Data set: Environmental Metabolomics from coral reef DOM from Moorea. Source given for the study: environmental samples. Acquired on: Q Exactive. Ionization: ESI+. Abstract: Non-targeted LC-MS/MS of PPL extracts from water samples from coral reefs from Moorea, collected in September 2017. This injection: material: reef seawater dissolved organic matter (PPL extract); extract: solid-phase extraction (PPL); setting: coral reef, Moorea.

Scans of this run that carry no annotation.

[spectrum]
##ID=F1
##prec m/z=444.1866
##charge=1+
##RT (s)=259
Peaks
> 257.1175 34;
> 271.0963 29;
> 285.1119 36;
> 303.1219 36;
> 313.1065 32;
> 317.1381 41;
> 327.1226 32;
> 331.1181 45;
> 345.1331 58;
> 349.1289 46;
> 363.1065 33;
> 363.1444 63;
> 373.1281 45;
> 381.1575 40;
> 391.1382 91;
> 409.1085 36;
> 409.1533 100;
> 427.1661 40

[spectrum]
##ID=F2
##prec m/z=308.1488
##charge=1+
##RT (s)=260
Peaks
> 188.1066 3;
> 190.0863 2;
> 202.0858 2;
> 202.1226 4;
> 214.1230 1;
> 216.1015 2;
> 230.0809 1;
> 230.1176 29;
> 234.1125 2;
> 244.0971 2;
> 248.1285 2;
> 258.1122 7;
> 262.1081 1;
> 262.1437 11;
> 276.1228 14;
> 277.1531 1;
> 290.1385 100;
> 308.1490 74

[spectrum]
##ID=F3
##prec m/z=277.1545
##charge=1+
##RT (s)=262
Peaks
> 120.0808 11;
> 121.0648 4;
> 130.0863 27;
> 147.1169 7;
> 148.0758 4;
> 157.0762 11;
> 161.0961 3;
> 161.1327 7;
> 175.0874 3;
> 176.1434 3;
> 189.1273 5;
> 190.1227 18;
> 204.1385 12;
> 217.0970 5;
> 232.1334 89;
> 245.1289 6;
> 259.1465 4;
> 277.1547 100

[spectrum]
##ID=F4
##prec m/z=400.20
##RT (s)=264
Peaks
> 231.1017 23;
> 259.0964 24;
> 273.1122 32;
> 287.0911 27;
> 291.1226 29;
> 301.1067 34;
> 301.1431 40;
> 305.1018 31;
> 319.1172 62;
> 319.1540 34;
> 323.1125 23;
> 329.1385 24;
> 337.1281 63;
> 347.1119 56;
> 347.1494 59;
> 365.1230 100;
> 365.1605 53;
> 383.1336 59

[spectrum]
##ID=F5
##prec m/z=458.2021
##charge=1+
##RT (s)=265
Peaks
> 121.0649 100;
> 215.1061 39;
> 285.1119 43;
> 299.0917 39;
> 299.1280 43;
> 303.1225 40;
> 345.1340 46;
> 359.1117 45;
> 359.1495 64;
> 363.1064 49;
> 377.1230 79;
> 377.1607 53;
> 387.1458 49;
> 395.1280 51;
> 405.1161 56;
> 405.1602 82;
> 423.1265 75;
> 423.1765 80

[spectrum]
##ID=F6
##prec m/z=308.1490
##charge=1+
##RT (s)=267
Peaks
> 122.0601 11;
> 188.1059 3;
> 202.0857 4;
> 202.1224 5;
> 216.1010 4;
> 230.0829 3;
> 230.1176 22;
> 248.1277 7;
> 258.1125 5;
> 262.1065 6;
> 262.1437 9;
> 276.0879 3;
> 276.1226 35;
> 290.1034 7;
> 290.1385 80;
> 290.1742 5;
> 291.1339 9;
> 308.1490 100

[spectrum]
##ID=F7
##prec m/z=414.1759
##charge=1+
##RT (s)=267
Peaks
> 229.1222 20;
> 259.0967 21;
> 269.1170 21;
> 273.1122 26;
> 287.1278 33;
> 301.1069 29;
> 305.1381 21;
> 315.1224 43;
> 319.1176 29;
> 333.1333 65;
> 347.1136 21;
> 351.1444 43;
> 361.1281 67;
> 361.1657 30;
> 365.1231 22;
> 379.1389 100;
> 379.1771 22;
> 397.1497 56

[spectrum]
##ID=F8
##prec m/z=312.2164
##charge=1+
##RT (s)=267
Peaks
> 89.0598 3;
> 101.0598 13;
> 103.0752 4;
> 117.0547 74;
> 140.1070 8;
> 161.0812 3;
> 170.0813 4;
> 198.1125 30;
> 234.1119 3;
> 234.1853 5;
> 252.1960 7;
> 277.1077 4;
> 280.0825 3;
> 280.1185 3;
> 294.1355 5;
> 294.2059 24;
> 295.1182 4;
> 312.2176 100

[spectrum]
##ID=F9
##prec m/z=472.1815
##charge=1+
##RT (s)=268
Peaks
> 285.1127 38;
> 299.1281 31;
> 313.1067 34;
> 327.1228 35;
> 331.1187 44;
> 345.1334 40;
> 359.1127 54;
> 373.1267 62;
> 377.1216 37;
> 391.1374 65;
> 391.1776 30;
> 401.1153 35;
> 405.1164 35;
> 409.1509 56;
> 419.1274 88;
> 419.1759 32;
> 437.1409 100;
> 447.3461 33

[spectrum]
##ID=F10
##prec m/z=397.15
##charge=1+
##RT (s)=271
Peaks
> 152.0705 44;
> 173.0964 40;
> 189.0913 38;
> 227.1069 38;
> 245.1171 45;
> 255.1021 44;
> 257.1176 38;
> 259.0952 39;
> 273.1124 53;
> 287.1279 43;
> 301.1078 47;
> 315.1229 54;
> 319.1202 40;
> 333.1340 63;
> 361.1285 65;
> 365.1309 39;
> 379.1391 64;
> 397.1492 100

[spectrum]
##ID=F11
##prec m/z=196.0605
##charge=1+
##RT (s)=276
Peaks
> 92.0494 1;
> 106.0653 2;
> 108.0443 2;
> 112.0391 1;
> 122.0600 1;
> 126.0550 2;
> 136.0388 1;
> 136.0757 3;
> 140.0342 77;
> 150.0912 2;
> 154.0499 100;
> 164.0703 2;
> 168.1382 2;
> 178.0498 4;
> 178.0859 3;
> 178.1219 2;
> 182.0449 57;
> 196.0605 82

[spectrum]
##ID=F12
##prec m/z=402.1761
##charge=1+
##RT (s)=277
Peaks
> 243.1013 24;
> 261.1113 33;
> 275.1280 30;
> 289.1067 38;
> 303.1226 40;
> 307.1175 48;
> 317.1019 24;
> 321.0965 24;
> 321.1331 65;
> 325.1275 27;
> 331.1172 29;
> 335.1122 37;
> 339.1443 43;
> 349.1281 76;
> 349.1653 25;
> 353.1233 34;
> 367.1388 100;
> 385.1496 44
